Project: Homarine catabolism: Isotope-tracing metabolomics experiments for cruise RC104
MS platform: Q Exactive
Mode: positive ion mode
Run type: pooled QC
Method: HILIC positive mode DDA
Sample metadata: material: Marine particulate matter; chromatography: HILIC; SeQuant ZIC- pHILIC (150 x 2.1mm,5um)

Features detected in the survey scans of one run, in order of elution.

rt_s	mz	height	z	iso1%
347	155.0567	1.3e4	-	-
347	242.1580	9.6e3	-	-
347	86.0800	7.8e3	-	-
347	202.1074	7.4e3	-	-
347	262.1649	6.5e3	-	-
349	520.3553	2.6e4	-	-
349	215.0877	1.6e4	-	-
349	244.1908	8.6e3	-	-
349	112.0760	6.9e3	-	-
349	173.0810	6.5e3	-	-
350	176.1435	1.3e4	-	-
350	171.0799	1.0e4	-	-
352	313.1434	1.0e4	-	-
352	240.2322	9.4e3	-	-
352	183.1606	8.7e3	-	-
352	134.1173	6.8e3	-	-
353	60.0581	1.5e4	-	-
353	229.1992	1.2e4	-	-
353	199.1806	1.1e4	-	-
353	227.1543	8.6e3	-	-
353	316.2846	8.1e3	-	-
355	199.1111	7.1e4	-	-
355	408.2228	3.5e4	-	-
355	176.0353	2.4e4	-	-
355	304.2845	1.1e4	-	-
355	145.0973	1.0e4	-	-
355	278.2026	9.8e3	-	-
355	378.8733	9.1e3	-	-
355	258.2791	8.9e3	-	-
355	140.1069	7.9e3	-	-
355	111.0206	6.9e3	-	-
356	260.1605	2.4e4	-	-
356	166.0724	1.4e4	-	-
356	332.8621	1.1e4	-	-
356	163.0754	8.3e3	-	-
356	105.0663	7.4e3	-	-
357	230.0594	1.2e4	-	-
357	213.0949	9.2e3	-	-
358	84.0579	2.9e4	-	-
358	138.0843	2.3e4	-	-
